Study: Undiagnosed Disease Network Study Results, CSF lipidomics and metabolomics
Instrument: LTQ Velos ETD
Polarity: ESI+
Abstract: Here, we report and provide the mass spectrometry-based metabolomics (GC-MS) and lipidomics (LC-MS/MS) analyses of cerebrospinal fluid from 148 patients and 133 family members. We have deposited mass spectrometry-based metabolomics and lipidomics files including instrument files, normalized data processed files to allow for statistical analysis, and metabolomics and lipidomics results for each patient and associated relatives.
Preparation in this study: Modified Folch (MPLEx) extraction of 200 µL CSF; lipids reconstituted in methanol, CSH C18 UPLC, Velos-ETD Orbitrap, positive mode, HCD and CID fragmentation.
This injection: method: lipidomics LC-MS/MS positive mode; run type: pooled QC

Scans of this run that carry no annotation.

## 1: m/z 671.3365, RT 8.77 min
#ProductMz	Intensity
615.174	35
614.351	100
613.599	19
558.195	6
370.159	5
369.164	4

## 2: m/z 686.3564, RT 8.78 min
#ProductMz	Intensity
669.416	100
668.576	11
630.332	5
627.474	14
459.284	7

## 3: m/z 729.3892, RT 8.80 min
#ProductMz	Intensity
729.399	22
712.740	4
699.740	4
673.235	6
671.388	7
670.398	100
669.307	52
614.405	11
613.295	15
604.888	3

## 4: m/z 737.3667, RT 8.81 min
#ProductMz	Intensity
669.331	57
613.268	100
557.206	46
369.182	54
313.120	22
283.109	8
245.094	4
181.026	6

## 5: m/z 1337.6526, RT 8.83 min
#ProductMz	Intensity
669.267	100
613.202	43
557.139	11
369.136	3

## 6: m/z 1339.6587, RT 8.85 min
#ProductMz	Intensity
671.302	51
670.323	100
669.331	61
615.215	20
614.227	40
613.238	25
559.219	4
558.150	11
557.146	10

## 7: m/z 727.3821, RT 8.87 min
#ProductMz	Intensity
710.811	9
690.205	3
669.356	100
668.474	33
629.157	5
613.223	13

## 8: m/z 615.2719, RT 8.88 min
#ProductMz	Intensity
615.275	58
559.212	100
558.209	23
503.149	9
502.147	3
371.188	22
370.186	20
369.182	12
315.126	47
314.123	58
313.120	45
285.115	5
284.113	7
283.110	7
246.097	5
245.094	5
227.047	4
189.031	4
181.026	8

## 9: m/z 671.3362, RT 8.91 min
#ProductMz	Intensity
671.338	57
615.275	100
614.272	63
613.268	4
559.212	47
558.210	40
557.208	8
502.149	3
371.188	45
370.186	77
369.182	53
315.125	10
314.123	22
313.120	22
285.115	3
284.113	7
283.109	9
246.097	5
245.094	6
182.029	6
181.026	22

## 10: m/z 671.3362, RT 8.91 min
#ProductMz	Intensity
615.260	100
614.376	79
613.511	12
559.212	6
558.231	6
370.186	6
369.207	4

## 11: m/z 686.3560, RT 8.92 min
#ProductMz	Intensity
670.357	3
669.379	100
668.456	9
627.443	3

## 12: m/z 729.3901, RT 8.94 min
#ProductMz	Intensity
729.389	18
721.215	3
712.643	6
671.474	20
670.349	100
669.278	39
661.388	4
614.358	15
613.389	5

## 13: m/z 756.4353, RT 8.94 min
#ProductMz	Intensity
738.607	6
728.855	4
722.855	3
720.525	7
713.509	17
707.269	5
699.265	5
698.496	10
697.518	3
696.524	7
691.410	6
670.373	15
669.352	100
653.843	4
613.313	10
538.240	4
468.320	5
464.390	4

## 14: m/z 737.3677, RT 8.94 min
#ProductMz	Intensity
669.331	58
613.269	100
557.207	50
547.258	4
546.258	5
369.182	52
313.120	18
283.108	4
195.042	9
181.026	4

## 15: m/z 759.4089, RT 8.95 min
#ProductMz	Intensity
701.359	23
691.310	10
613.257	5
575.350	41
560.894	3
459.979	3
419.231	6
401.209	100
371.190	4
363.172	15
325.942	3
246.195	3
245.094	16
241.063	12
227.068	53
197.058	9
189.031	6
127.016	14

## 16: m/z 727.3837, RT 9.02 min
#ProductMz	Intensity
709.278	3
685.255	3
672.195	4
669.264	100
667.321	10
613.341	7
470.212	3

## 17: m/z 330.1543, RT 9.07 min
#ProductMz	Intensity
330.155	100
258.098	2
186.058	23
145.104	14

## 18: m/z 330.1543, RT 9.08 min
#ProductMz	Intensity
313.269	46
312.245	47
311.086	37
297.304	4
295.358	9
284.334	18
283.248	42
273.300	6
272.332	9
270.313	64
269.288	13
268.332	23
258.224	25
256.297	12
255.296	7
238.291	7
237.255	7
229.228	5
217.119	6
207.064	25
190.960	6
186.086	100
177.213	5
174.107	5
170.971	5
148.174	6
130.107	7
107.043	5

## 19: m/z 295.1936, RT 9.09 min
#ProductMz	Intensity
278.208	36
277.269	100
267.322	9
263.305	97
253.199	4
252.307	52
245.277	7
237.093	9
236.121	4
235.147	28
233.109	8
225.235	5
221.213	10
185.136	7
181.182	6
179.181	3
171.122	5
156.184	4
149.160	4
139.029	9
137.171	12
109.137	17
85.065	4
81.096	3

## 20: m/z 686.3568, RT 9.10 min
#ProductMz	Intensity
669.453	100
668.494	5
627.364	4
459.334	3

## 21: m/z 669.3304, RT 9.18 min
#ProductMz	Intensity
613.218	100
557.174	6
385.173	17
369.167	29

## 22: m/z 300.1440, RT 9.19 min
#ProductMz	Intensity
283.257	100
282.193	23
239.821	5

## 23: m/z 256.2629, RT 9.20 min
#ProductMz	Intensity
239.145	12
238.199	40
237.220	9
228.266	4
221.235	10
219.889	9
219.254	3
214.972	6
214.241	14
210.262	5
196.011	14
186.180	15
181.214	4
172.185	20
158.107	14
137.064	3
135.161	8
125.115	4
116.052	37
111.040	10
99.955	12
97.120	9
88.081	100
81.067	9
70.946	7
55.049	5

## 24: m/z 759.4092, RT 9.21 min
#ProductMz	Intensity
701.360	15
401.208	100
371.195	5
283.262	5
245.094	21
241.062	10
206.055	5
189.031	5
184.073	5

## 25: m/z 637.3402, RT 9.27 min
#ProductMz	Intensity
637.342	67
581.282	83
525.221	25
353.188	100
297.125	14
241.063	9
229.099	3
165.031	17

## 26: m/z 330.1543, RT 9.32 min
#ProductMz	Intensity
313.229	13
312.176	51
311.198	35
301.038	6
297.277	6
295.167	8
294.204	84
274.128	4
272.274	7
270.939	6
270.250	53
268.249	33
258.140	17
256.091	8
255.143	15
254.142	4
238.157	19
237.194	8
219.189	4
207.138	19
198.086	4
197.069	4
186.881	5
185.995	100
178.992	4
145.168	22
131.045	3
81.116	3

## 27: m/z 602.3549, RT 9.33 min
#ProductMz	Intensity
593.505	22
585.388	33
584.246	16
583.132	3
566.243	5
557.917	3
545.228	5
544.277	7
542.330	3
541.532	4
517.436	3
385.140	8
384.132	100
241.135	5
219.121	7
166.037	36

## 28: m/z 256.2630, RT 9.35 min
#ProductMz	Intensity
239.298	4
238.262	36
214.188	4
198.970	3
196.909	4
183.070	7
172.176	18
155.083	8
149.093	4
135.122	43
131.086	3
130.138	37
128.074	7
116.119	52
113.045	4
107.142	6
102.109	89
88.099	100
70.998	14

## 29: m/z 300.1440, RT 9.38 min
#ProductMz	Intensity
284.029	5
283.200	100
282.295	22
256.303	3
225.189	4

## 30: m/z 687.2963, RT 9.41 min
#ProductMz	Intensity
687.297	23
631.234	100
575.172	79
519.109	16
387.148	69
331.086	24
198.992	20
